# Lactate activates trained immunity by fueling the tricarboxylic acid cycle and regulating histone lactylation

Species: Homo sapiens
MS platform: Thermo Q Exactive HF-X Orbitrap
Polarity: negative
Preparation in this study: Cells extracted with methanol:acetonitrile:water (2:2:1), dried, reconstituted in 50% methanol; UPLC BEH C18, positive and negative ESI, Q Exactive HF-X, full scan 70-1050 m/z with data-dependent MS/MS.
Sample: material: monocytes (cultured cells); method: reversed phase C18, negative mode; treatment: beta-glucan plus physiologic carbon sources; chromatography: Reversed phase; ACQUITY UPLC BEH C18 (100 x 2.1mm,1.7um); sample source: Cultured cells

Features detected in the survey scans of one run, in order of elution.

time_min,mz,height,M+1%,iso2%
13.62,94.981,1.3e5,-,-
13.62,173.958,6.1e4,-,-
13.62,146.961,5.4e4,-,-
13.62,111.020,3.8e4,-,-
13.63,112.986,6.0e4,-,-
13.63,187.942,5.5e4,4,-
13.65,140.986,5.7e4,-,-
13.65,174.962,1.1e4,-,-
13.67,112.052,1.2e5,-,-
13.68,208.935,1.3e5,-,-
13.68,101.024,3.8e4,-,-
13.68,111.020,3.4e4,-,-
13.69,145.051,1.1e4,-,-
13.70,154.947,1.3e5,-,-
13.74,111.020,3.4e4,-,-
13.74,102.949,2.7e4,-,-
13.76,94.981,1.4e5,-,-
13.76,112.986,5.2e4,-,-
13.76,151.026,1.1e4,-,-
13.77,146.961,5.4e4,-,-
13.78,75.009,1.2e5,-,-
13.78,140.986,5.4e4,-,-
13.78,145.051,1.0e4,-,-
13.80,112.052,1.1e5,-,-
13.80,122.025,5.0e4,-,-
13.82,75.009,1.3e5,-,-
13.83,112.986,4.9e4,-,-
13.84,145.051,9.9e3,-,-
13.88,112.052,1.0e5,-,-
13.88,111.020,3.5e4,-,-
13.88,140.986,5.4e4,-,-
13.88,173.958,5.4e4,-,-
13.90,88.988,5.7e4,-,-
13.90,112.986,5.1e4,-,-
13.91,146.961,5.6e4,-,-
13.91,140.986,5.6e4,-,-
13.92,76.970,1.8e4,-,-
13.92,145.051,1.0e4,-,-
13.93,112.052,1.1e5,-,-
13.93,146.961,5.6e4,-,-
13.96,112.986,5.0e4,-,-
13.97,145.051,1.0e4,-,-
13.98,88.988,6.1e4,-,-
13.98,111.020,3.4e4,-,-
13.98,146.939,1.1e5,-,-
13.98,122.025,5.2e4,-,-
14.00,112.986,5.6e4,-,-
14.00,112.052,1.2e5,-,-
14.03,146.961,5.2e4,-,-
14.07,94.981,1.3e5,-,-
14.07,154.947,1.2e5,-,-
14.07,112.986,5.6e4,-,-
14.07,208.935,1.1e5,-,-
14.09,94.981,1.3e5,-,-
14.11,91.004,1.0e4,-,-
14.13,76.970,1.8e4,-,-
14.13,112.052,1.2e5,-,-
14.15,75.009,1.2e5,-,-
14.15,111.020,3.7e4,-,-
14.15,126.031,3.2e4,-,-
14.15,96.960,2.5e4,-,-
14.15,240.871,1.7e5,-,-
14.15,122.025,5.5e4,-,-
14.15,112.986,5.5e4,-,-
14.15,140.986,5.1e4,-,-
14.16,145.051,1.0e4,-,-
14.17,75.009,1.4e5,-,-
14.17,88.988,5.6e4,-,-
14.19,162.839,3.9e4,-,-
14.23,94.981,1.2e5,-,-
14.23,140.986,5.2e4,-,-
14.28,102.949,3.2e4,-,-
14.28,145.051,9.8e3,-,-
14.31,112.052,1.1e5,-,-
14.32,146.961,5.1e4,-,-
14.33,111.020,3.8e4,-,-
14.34,112.986,5.6e4,-,-
14.34,140.986,5.4e4,-,-
14.35,94.981,1.2e5,-,-
14.37,112.052,1.1e5,-,-
14.37,76.970,1.7e4,-,-
14.39,75.009,1.2e5,-,-
14.39,112.052,1.1e5,-,-
14.39,146.961,5.7e4,-,-
14.39,88.988,5.6e4,-,-
14.39,102.949,3.4e4,-,-
14.40,208.935,1.1e5,-,-
14.41,75.009,1.2e5,-,-
14.45,94.981,1.1e5,-,-
14.48,75.009,1.2e5,-,-
14.48,190.928,8.5e4,-,-
14.52,75.009,1.1e5,-,-
14.56,76.970,1.8e4,-,-
14.57,146.939,1.4e5,-,-
14.57,75.009,1.2e5,-,-
14.57,102.949,4.0e4,-,-
14.57,94.981,1.2e5,-,-
14.57,138.988,1.2e4,-,-
14.58,190.929,8.3e4,-,-
14.59,122.025,5.6e4,-,-
